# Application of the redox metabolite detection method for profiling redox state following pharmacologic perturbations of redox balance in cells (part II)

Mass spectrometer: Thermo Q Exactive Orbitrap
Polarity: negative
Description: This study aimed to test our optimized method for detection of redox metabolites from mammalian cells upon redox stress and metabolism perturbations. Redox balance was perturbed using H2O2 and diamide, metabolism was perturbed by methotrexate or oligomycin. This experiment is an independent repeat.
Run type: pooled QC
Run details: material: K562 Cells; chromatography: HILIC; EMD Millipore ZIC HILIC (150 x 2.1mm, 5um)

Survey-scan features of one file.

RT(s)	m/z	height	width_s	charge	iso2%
414	194.991	1.8e5	41	-	-
414	164.072	9.8e4	80	-	-
414	117.069	8.2e4	9	-	-
414	280.069	6.9e4	9	-	-
414	459.328	6.5e4	42	-	-
414	296.476	6.4e4	19	-	-
414	194.062	6.3e4	11	-	-
414	127.004	5.6e4	35	-	-
414	296.074	5.6e4	11	-	-
416	384.062	2.1e5	16	1	-
416	366.051	6.5e4	21	-	-
417	122.086	5.0e5	15	-	-
417	179.056	1.1e5	15	-	-
417	188.940	6.3e4	33	-	-
417	251.018	5.7e4	25	-	-
419	91.022	7.8e5	35	-	-
419	115.077	4.2e5	113	1	-
419	100.986	2.9e5	113	-	-
419	304.068	1.9e5	13	1	-
419	105.936	8.2e4	85	-	-
419	384.098	7.7e4	32	-	-
419	325.043	6.4e4	10	-	-
421	290.945	1.1e5	31	-	-
421	242.176	5.9e4	16	-	-
423	405.030	1.4e5	15	1	-
423	173.057	1.3e5	15	-	-
423	213.002	1.3e5	24	-	-
423	387.019	1.1e5	24	-	-
423	129.014	8.8e4	22	-	-
423	343.029	7.5e4	21	-	-
423	191.028	6.4e4	13	-	-
425	362.994	3.4e5	4	-	-
425	275.014	3.3e5	4	-	-
425	229.987	3.1e5	4	-	-
425	307.989	2.2e5	4	-	-
425	586.994	1.9e5	6	-	-
425	394.993	1.7e5	4	-	-
425	308.981	1.3e5	5	-	-
425	228.013	1.2e5	5	-	-
425	394.988	1.2e5	4	-	-
425	584.978	9.2e4	7	-	-
425	273.977	8.8e4	8	-	-
425	167.058	7.7e4	50	-	-
425	276.988	7.2e4	5	-	-
425	390.038	6.4e4	9	-	-
425	303.975	6.1e4	7	-	-
427	85.030	9.9e5	24	-	-
427	187.098	3.2e5	22	-	-
427	233.030	1.1e5	17	-	-
427	191.029	9.5e4	20	-	-
427	129.024	8.9e4	22	-	-
427	313.018	6.5e4	25	-	-
427	525.046	6.2e4	18	-	-
427	168.050	6.0e4	52	-	-
429	355.002	1.5e5	14	-	-
430	289.029	9.8e5	16	1	5
430	193.024	1.8e5	54	-	-
430	114.051	1.5e5	13	-	-
430	131.024	1.2e5	39	-	-
430	369.008	1.2e5	30	-	-
430	239.140	1.1e5	81	-	-
430	373.023	1.0e5	16	1	-
430	191.011	1.0e5	20	-	-
430	245.039	1.0e5	16	-	-
430	191.012	8.5e4	19	-	-
430	88.988	8.3e4	96	-	-
430	151.002	5.6e4	35	-	-
432	784.155	3.2e5	19	1	-
432	80.965	2.3e5	117	-	-
432	391.572	1.8e5	13	-	-
432	114.061	1.8e5	9	-	-
432	171.067	1.2e5	119	-	-
432	192.046	7.7e4	15	-	-
432	129.015	7.2e4	11	-	-
432	137.987	5.9e4	35	-	-
432	238.031	5.9e4	5	-	-
434	120.070	3.3e5	13	-	-
434	429.152	1.6e5	52	1	-
434	115.053	1.4e5	13	-	-
434	226.072	7.9e4	10	-	-
434	411.142	7.3e4	18	-	-
434	191.029	7.1e4	11	-	-
435	288.073	8.0e4	10	-	-
436	365.037	3.3e5	72	1	-
436	114.060	2.4e5	9	-	-
436	208.986	1.9e5	13	-	-
436	114.060	1.7e5	11	-	-
436	228.000	1.1e5	10	-	-
436	177.041	8.9e4	19	-	-
436	157.051	7.9e4	102	-	-
436	140.072	7.5e4	22	-	-
438	187.109	1.2e5	13	-	-
438	201.077	6.7e4	24	-	-
439	338.026	7.0e4	24	-	-
440	573.117	6.5e5	14	1	-
440	286.054	4.2e5	14	2	-
440	376.066	3.9e5	18	1	-
440	288.918	1.4e5	81	-	-
440	103.999	1.3e5	98	-	-
440	294.994	1.1e5	33	-	-
